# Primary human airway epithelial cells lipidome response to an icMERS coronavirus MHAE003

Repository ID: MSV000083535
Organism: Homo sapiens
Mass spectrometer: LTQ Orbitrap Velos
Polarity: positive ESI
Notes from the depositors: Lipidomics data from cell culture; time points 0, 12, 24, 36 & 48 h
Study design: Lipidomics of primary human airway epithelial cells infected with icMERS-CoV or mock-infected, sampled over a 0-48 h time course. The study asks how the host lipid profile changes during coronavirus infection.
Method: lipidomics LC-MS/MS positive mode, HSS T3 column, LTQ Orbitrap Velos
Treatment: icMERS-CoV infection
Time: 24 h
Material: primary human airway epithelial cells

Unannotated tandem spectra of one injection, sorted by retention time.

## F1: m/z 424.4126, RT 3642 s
(95.085, 2)
(97.101, 3)
(100.075, 45)
(102.091, 15)
(424.418, 100)

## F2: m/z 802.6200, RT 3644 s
(184.061, 36)
(412.338, 8)
(511.363, 4)
(661.682, 15)
(679.684, 8)
(759.627, 100)

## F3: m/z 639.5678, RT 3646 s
(267.301, 5)
(283.292, 40)
(284.286, 21)
(287.339, 10)
(299.356, 6)
(305.326, 70)
(311.341, 32)
(312.376, 28)
(315.365, 12)
(333.396, 7)
(527.504, 6)
(565.613, 8)
(579.688, 5)
(581.797, 4)
(583.637, 17)
(603.539, 11)
(604.650, 20)
(620.797, 14)
(621.724, 100)
(622.652, 17)

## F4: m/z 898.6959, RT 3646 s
(184.088, 12)
(236.262, 16)
(309.300, 18)
(575.653, 10)
(603.695, 23)
(616.920, 13)
(643.248, 20)
(643.937, 10)
(661.541, 9)
(713.800, 97)
(754.788, 10)
(780.739, 12)
(797.663, 12)
(822.688, 10)
(838.803, 26)
(839.794, 22)
(840.741, 100)
(842.468, 11)
(866.835, 11)
(880.259, 32)
(880.904, 57)
(881.836, 39)

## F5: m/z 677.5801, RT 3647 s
(364.318, 14)
(365.314, 15)
(565.483, 9)
(607.585, 5)
(617.740, 5)
(619.793, 5)
(621.491, 100)
(645.817, 5)
(658.901, 5)
(659.722, 25)
(660.689, 8)

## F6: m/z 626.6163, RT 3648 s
(318.267, 4)
(321.322, 4)
(327.386, 5)
(339.351, 4)
(414.467, 4)
(424.522, 7)
(454.524, 7)
(482.803, 5)
(505.576, 8)
(534.686, 9)
(568.674, 19)
(569.665, 5)
(570.533, 34)
(598.701, 4)
(608.724, 100)
(609.607, 17)

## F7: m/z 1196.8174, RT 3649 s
(310.387, 8)
(328.408, 11)
(525.392, 19)
(584.509, 8)
(585.119, 13)
(603.585, 12)
(634.683, 12)
(636.439, 12)
(674.623, 14)
(693.127, 21)
(710.839, 100)
(873.064, 22)
(965.991, 18)
(980.928, 8)
(1017.056, 19)
(1035.218, 36)
(1037.492, 10)
(1074.025, 20)
(1109.755, 10)
(1122.213, 11)
(1158.476, 22)
(1180.377, 13)

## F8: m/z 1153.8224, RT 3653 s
(463.206, 20)
(498.372, 88)
(504.699, 19)
(571.638, 27)
(666.988, 20)
(668.978, 47)
(732.589, 45)
(785.702, 41)
(813.079, 38)
(822.604, 34)
(831.111, 22)
(848.780, 42)
(889.085, 25)
(910.870, 20)
(922.311, 21)
(934.861, 22)
(992.989, 49)
(1074.556, 25)
(1078.772, 34)
(1095.298, 31)
(1105.518, 36)
(1137.096, 100)

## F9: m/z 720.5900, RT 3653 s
(184.023, 100)
(371.075, 33)
(579.644, 60)
(663.597, 6)
(703.022, 4)
(703.774, 8)

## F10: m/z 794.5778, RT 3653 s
(120.966, 44)
(145.997, 5)
(146.981, 9)
(164.008, 87)
(184.073, 77)
(369.354, 4)
(467.251, 6)
(589.550, 4)
(631.564, 65)
(632.632, 5)
(653.545, 100)
(735.527, 8)
(751.522, 17)

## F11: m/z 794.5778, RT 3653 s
(184.103, 5)
(614.688, 7)
(632.737, 6)
(639.701, 5)
(653.682, 70)
(670.769, 5)
(671.678, 6)
(735.687, 23)
(751.648, 100)
(776.799, 4)

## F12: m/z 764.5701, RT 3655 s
(184.041, 77)
(185.142, 22)
(186.019, 9)
(295.317, 5)
(365.408, 100)
(390.460, 7)
(537.867, 4)
(577.670, 8)
(578.745, 7)
(579.660, 49)
(584.740, 13)
(623.722, 16)
(663.550, 18)
(664.579, 21)
(665.663, 61)
(720.738, 6)
(721.677, 38)
(746.138, 5)
(746.916, 14)
(759.500, 5)

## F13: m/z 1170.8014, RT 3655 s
(342.346, 8)
(381.767, 8)
(517.929, 10)
(544.755, 9)
(559.464, 18)
(568.381, 24)
(596.501, 9)
(612.616, 8)
(665.966, 15)
(666.810, 13)
(682.800, 48)
(683.842, 28)
(684.860, 97)
(708.894, 11)
(846.802, 43)
(848.532, 66)
(1007.824, 16)
(1008.955, 100)
(1010.075, 28)
(1111.258, 33)
(1113.066, 58)
(1153.011, 35)

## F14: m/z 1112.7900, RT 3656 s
(307.288, 20)
(309.306, 69)
(375.097, 16)
(414.476, 48)
(415.445, 38)
(419.304, 16)
(422.299, 20)
(445.997, 24)
(464.025, 19)
(498.440, 100)
(510.667, 41)
(526.354, 42)
(587.606, 36)
(605.624, 41)
(626.778, 24)
(698.604, 36)
(719.778, 17)
(788.824, 44)
(801.643, 16)
(999.917, 22)
(1094.818, 57)
(1096.056, 47)

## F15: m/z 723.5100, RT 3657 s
(184.079, 95)
(185.196, 27)
(186.143, 14)
(340.242, 15)
(371.139, 28)
(372.150, 19)
(373.134, 22)
(594.234, 13)
(599.724, 32)
(608.511, 10)
(625.057, 12)
(625.721, 14)
(662.661, 11)
(663.631, 37)
(664.616, 100)
(667.646, 26)
(678.731, 10)
(679.723, 20)
(680.700, 23)
(704.852, 40)
(705.923, 93)
(706.594, 79)

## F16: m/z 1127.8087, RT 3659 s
(470.187, 19)
(498.599, 29)
(516.418, 15)
(519.406, 29)
(523.506, 18)
(524.377, 55)
(540.602, 22)
(541.473, 38)
(550.071, 20)
(765.841, 16)
(783.717, 16)
(817.760, 18)
(844.651, 16)
(966.050, 29)
(997.978, 16)
(1068.115, 35)
(1081.932, 15)
(1092.180, 38)
(1096.225, 23)
(1098.997, 26)
(1107.822, 15)
(1110.128, 100)

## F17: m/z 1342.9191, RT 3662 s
(587.624, 14)
(604.542, 5)
(702.695, 12)
(704.700, 8)
(779.935, 12)
(965.857, 15)
(1050.645, 13)
(1051.964, 100)
(1052.978, 16)
(1065.796, 18)
(1140.382, 4)
(1161.169, 17)
(1181.033, 26)
(1235.936, 4)
(1286.191, 12)
(1289.511, 8)
(1298.619, 18)
(1325.210, 17)

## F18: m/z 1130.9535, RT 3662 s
(278.312, 2)
(498.501, 3)
(499.561, 1)
(500.500, 1)
(518.445, 1)
(556.225, 1)
(626.753, 11)
(628.746, 2)
(644.714, 13)
(761.783, 1)
(806.841, 5)
(847.013, 1)
(968.360, 1)
(968.996, 17)
(969.869, 8)
(973.215, 2)
(1021.808, 1)
(1029.832, 2)
(1049.914, 1)
(1071.012, 2)
(1113.075, 4)
(1130.958, 100)

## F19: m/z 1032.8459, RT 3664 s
(288.006, 18)
(420.310, 22)
(422.299, 34)
(430.436, 100)
(446.288, 18)
(448.330, 17)
(641.792, 18)
(694.620, 27)
(794.843, 16)
(820.867, 15)
(888.957, 26)
(920.854, 27)
(951.883, 19)
(953.008, 17)
(973.034, 32)
(974.948, 36)
(976.756, 24)
(989.965, 20)
(997.605, 16)
(1000.974, 21)
(1015.101, 74)
(1016.338, 21)

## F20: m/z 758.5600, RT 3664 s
(184.046, 100)
(283.239, 16)
(309.270, 16)
(365.312, 5)
(392.312, 5)
(393.335, 8)
(394.345, 12)
(395.392, 9)
(616.689, 14)
(617.679, 75)
(740.686, 10)

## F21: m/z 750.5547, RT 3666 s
(184.166, 30)
(185.107, 11)
(390.415, 59)
(412.456, 12)
(425.280, 7)
(446.430, 8)
(477.052, 10)
(494.528, 6)
(547.866, 11)
(565.772, 9)
(587.793, 5)
(596.578, 9)
(609.655, 30)
(626.629, 6)
(627.898, 6)
(650.000, 14)
(663.637, 96)
(682.915, 6)
(707.616, 100)
(708.228, 11)
(732.731, 15)
(733.672, 10)

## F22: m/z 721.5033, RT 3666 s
(184.061, 99)
(185.068, 22)
(185.909, 5)
(422.513, 6)
(524.722, 7)
(537.558, 5)
(538.734, 5)
(577.798, 5)
(581.639, 10)
(597.639, 10)
(607.587, 17)
(635.539, 6)
(649.630, 5)
(662.870, 13)
(663.589, 100)
(664.632, 18)
(677.202, 10)
(679.772, 9)
(687.692, 5)
(703.845, 9)
(704.904, 10)
(705.698, 13)

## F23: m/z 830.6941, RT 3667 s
(184.066, 100)
(646.730, 4)
(667.808, 5)
(668.816, 7)
(669.850, 18)
(773.748, 5)
(813.868, 16)

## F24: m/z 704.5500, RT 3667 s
(95.085, 4)
(184.073, 16)
(257.247, 5)
(294.314, 8)
(313.273, 100)
(340.292, 5)
(341.303, 13)
(392.291, 15)

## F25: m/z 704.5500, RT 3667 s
(313.329, 19)
(364.321, 17)
(365.307, 8)
(392.332, 100)
(686.668, 15)

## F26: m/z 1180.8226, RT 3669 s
(441.354, 9)
(541.401, 10)
(558.876, 13)
(594.485, 7)
(599.737, 31)
(676.783, 9)
(694.816, 100)
(695.817, 34)
(752.884, 13)
(797.881, 11)
(856.811, 86)
(880.153, 21)
(1019.233, 35)
(1163.084, 64)

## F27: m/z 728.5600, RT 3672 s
(339.334, 22)
(364.337, 17)
(365.340, 7)
(390.302, 100)
(392.340, 10)
(710.699, 15)

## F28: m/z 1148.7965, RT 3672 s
(412.317, 12)
(443.676, 14)
(451.202, 15)
(479.241, 24)
(498.316, 14)
(527.309, 15)
(561.342, 40)
(644.901, 11)
(661.779, 14)
(662.732, 34)
(664.725, 31)
(748.199, 11)
(824.735, 21)
(866.762, 15)
(876.958, 32)
(907.783, 13)
(962.728, 40)
(986.755, 100)
(988.099, 20)
(1026.571, 14)
(1037.285, 18)
(1131.201, 75)

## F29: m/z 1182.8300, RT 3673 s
(361.272, 7)
(499.291, 13)
(504.789, 10)
(578.369, 11)
(582.600, 8)
(587.895, 8)
(695.773, 26)
(696.763, 50)
(859.273, 13)
(1020.806, 100)
(1022.167, 19)
(1052.984, 8)
(1056.954, 19)
(1065.117, 31)
(1071.304, 12)
(1085.148, 15)
(1089.842, 14)
(1123.264, 9)
(1124.889, 10)
(1155.380, 10)
(1165.015, 40)
(1166.053, 26)

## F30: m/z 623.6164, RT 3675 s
(97.101, 21)
(123.115, 16)
(138.817, 14)
(160.868, 14)
(264.268, 61)
(265.270, 41)
(282.278, 100)
(283.282, 42)
(287.756, 15)
(296.221, 16)
(300.256, 13)
(300.289, 97)
(301.292, 78)
(310.309, 24)
(336.763, 15)
(340.357, 33)
(361.863, 16)
(420.676, 13)
(434.405, 19)
(511.258, 28)
(567.320, 27)
(605.593, 37)

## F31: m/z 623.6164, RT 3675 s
(264.284, 6)
(282.295, 17)
(283.300, 7)
(300.216, 19)
(301.272, 9)
(564.862, 6)
(565.668, 100)
(567.389, 15)
(604.794, 25)
(605.725, 40)
(606.664, 14)

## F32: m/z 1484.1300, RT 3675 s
(363.323, 10)
(364.295, 18)
(367.422, 9)
(392.331, 28)
(589.780, 12)
(613.706, 7)
(712.779, 5)
(730.195, 10)
(730.803, 67)
(736.699, 6)
(754.659, 100)
(780.843, 10)
(976.937, 12)
(980.958, 19)
(1005.016, 7)

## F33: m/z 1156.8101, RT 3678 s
(418.014, 6)
(500.489, 7)
(509.185, 15)
(520.568, 6)
(569.513, 13)
(582.474, 23)
(609.693, 10)
(611.490, 9)
(626.026, 7)
(647.519, 10)
(650.766, 9)
(669.788, 11)
(670.870, 31)
(671.760, 6)
(744.739, 11)
(787.618, 12)
(831.274, 6)
(986.118, 12)
(994.849, 100)
(995.803, 45)
(1095.292, 8)
(1139.163, 54)

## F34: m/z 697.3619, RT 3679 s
(305.354, 20)
(323.373, 80)
(340.092, 21)
(660.946, 6)
(678.837, 100)
(679.828, 39)
(680.445, 62)

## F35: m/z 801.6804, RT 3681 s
(184.084, 100)
(658.787, 7)
(659.712, 4)
(660.719, 29)
(783.784, 13)

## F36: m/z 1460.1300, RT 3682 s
(339.335, 6)
(364.253, 15)
(367.379, 6)
(392.304, 20)
(589.599, 19)
(712.671, 7)
(729.845, 6)
(730.690, 100)
(953.111, 11)
(981.023, 14)

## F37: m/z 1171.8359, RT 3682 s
(517.058, 6)
(589.581, 4)
(686.930, 12)
(803.903, 5)
(942.863, 5)
(1009.237, 7)
(1010.028, 13)
(1011.037, 100)
(1011.925, 14)
(1155.411, 9)

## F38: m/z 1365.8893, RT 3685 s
(634.505, 15)
(665.752, 40)
(710.039, 18)
(729.665, 40)
(758.840, 16)
(768.648, 21)
(769.858, 19)
(798.955, 78)
(932.229, 22)
(983.159, 45)
(997.961, 25)
(1070.801, 34)
(1163.147, 25)
(1264.399, 24)
(1265.123, 100)
(1268.860, 29)
(1274.630, 32)
(1306.050, 20)
(1307.104, 29)
(1308.281, 23)
(1334.244, 11)
(1348.136, 58)

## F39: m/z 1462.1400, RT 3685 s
(339.365, 17)
(340.392, 5)
(364.295, 15)
(365.386, 9)
(368.390, 5)
(392.333, 44)
(393.373, 31)
(394.356, 5)
(589.726, 14)
(590.644, 20)
(591.753, 10)
(712.869, 4)
(713.662, 9)
(730.754, 64)
(731.714, 100)
(732.795, 65)
(953.954, 12)
(954.982, 7)
(980.977, 9)
(982.036, 29)
(983.105, 31)
(1321.129, 5)

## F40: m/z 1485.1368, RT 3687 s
(339.377, 6)
(364.334, 6)
(367.327, 13)
(390.218, 25)
(392.335, 26)
(418.316, 7)
(589.599, 11)
(615.772, 15)
(712.757, 7)
(730.748, 62)
(731.718, 7)
(754.802, 9)
(755.767, 17)
(756.689, 100)
(978.977, 20)
(1007.065, 25)

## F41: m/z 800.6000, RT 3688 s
(184.077, 15)
(657.733, 8)
(658.855, 13)
(659.714, 100)

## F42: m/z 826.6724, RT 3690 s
(184.033, 46)
(185.024, 8)
(657.776, 5)
(683.720, 8)
(684.745, 9)
(685.704, 100)
(767.665, 17)
(768.787, 4)
(808.855, 16)

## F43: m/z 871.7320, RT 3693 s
(337.397, 5)
(631.402, 6)
(685.984, 15)
(686.839, 100)
(786.779, 4)
(812.884, 5)
(854.156, 14)

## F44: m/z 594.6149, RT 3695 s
(576.711, 100)
(577.711, 15)

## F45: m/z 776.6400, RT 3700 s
(184.080, 52)
(185.096, 12)
(652.740, 100)
(733.652, 9)

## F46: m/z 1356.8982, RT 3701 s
(369.364, 16)
(667.055, 20)
(752.663, 17)
(755.535, 27)
(760.915, 21)
(761.702, 41)
(763.636, 18)
(772.647, 18)
(787.859, 53)
(788.823, 100)
(789.803, 17)
(798.020, 32)
(942.634, 24)
(973.185, 11)
(987.116, 30)
(1015.092, 12)
(1072.850, 20)
(1169.007, 10)
(1187.207, 13)
(1252.279, 10)
(1319.560, 17)
(1339.706, 54)

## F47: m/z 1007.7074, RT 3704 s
(402.348, 19)
(421.381, 21)
(433.460, 22)
(468.712, 21)
(534.680, 20)
(602.627, 20)
(616.643, 44)
(636.779, 35)
(637.839, 36)
(638.725, 38)
(669.825, 33)
(813.728, 21)
(823.736, 25)
(825.048, 25)
(845.826, 18)
(867.880, 33)
(946.611, 22)
(962.745, 20)
(972.041, 51)
(975.920, 82)
(990.089, 100)
(990.984, 26)

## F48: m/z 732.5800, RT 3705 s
(184.073, 100)
(339.288, 27)
(340.292, 44)
(341.294, 24)
(368.324, 5)
(392.291, 4)
(393.294, 6)

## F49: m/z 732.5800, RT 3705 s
(184.076, 11)
(339.322, 19)
(340.321, 24)
(341.312, 9)
(364.295, 11)
(365.304, 12)
(392.346, 72)
(393.321, 100)
(394.323, 39)
(591.652, 61)
(713.706, 20)
(714.673, 20)

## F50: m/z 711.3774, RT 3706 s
(292.356, 4)
(319.303, 21)
(337.333, 100)
(340.020, 27)
(411.375, 5)
(437.434, 5)
(577.603, 10)
(578.664, 7)
(586.659, 5)
(587.816, 5)
(590.706, 10)
(591.695, 4)
(612.696, 8)
(613.775, 4)
(692.811, 13)
(693.940, 28)
(694.547, 49)

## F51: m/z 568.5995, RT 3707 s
(267.248, 10)
(268.280, 12)
(300.334, 100)
(301.261, 6)
(549.660, 5)
(550.678, 25)

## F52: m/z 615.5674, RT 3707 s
(264.257, 14)
(265.216, 9)
(279.240, 33)
(287.232, 5)
(305.230, 26)
(307.302, 4)
(315.373, 5)
(333.392, 16)
(557.695, 7)
(579.729, 9)
(596.817, 21)
(597.683, 100)
(598.632, 7)

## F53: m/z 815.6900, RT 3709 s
(184.101, 100)
(185.106, 28)
(186.103, 9)
(797.914, 35)

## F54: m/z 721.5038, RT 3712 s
(184.133, 100)
(365.373, 7)
(393.291, 4)
(579.661, 7)
(580.686, 12)
(702.856, 9)
(703.803, 10)

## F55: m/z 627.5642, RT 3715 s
(459.301, 8)
(515.363, 100)
(571.426, 51)

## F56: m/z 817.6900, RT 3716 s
(184.088, 100)
(185.071, 10)
(631.896, 4)
(632.685, 49)
(799.819, 25)

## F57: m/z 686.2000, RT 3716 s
(149.045, 86)
(167.055, 36)
(221.084, 51)
(223.078, 18)
(225.042, 66)
(226.042, 20)
(227.038, 19)
(239.094, 36)
(285.009, 53)
(286.009, 19)
(287.006, 27)
(299.061, 29)
(301.059, 14)
(341.017, 36)
(342.017, 19)
(343.016, 33)
(355.069, 22)
(356.070, 15)
(357.067, 24)
(359.028, 100)
(360.028, 57)
(361.025, 100)

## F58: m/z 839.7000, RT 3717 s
(184.039, 100)
(468.655, 6)
(469.676, 9)
(654.723, 4)
(656.752, 4)
(779.877, 5)
(780.776, 38)
(821.964, 28)

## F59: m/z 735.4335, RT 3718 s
(184.025, 60)
(184.952, 5)
(322.005, 24)
(361.376, 36)
(379.408, 100)
(592.663, 6)
(593.685, 35)
(594.667, 9)
(637.707, 9)
(716.561, 5)
(717.874, 15)
(718.508, 30)

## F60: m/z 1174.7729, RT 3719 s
(1012.901, 100)
(1013.926, 13)
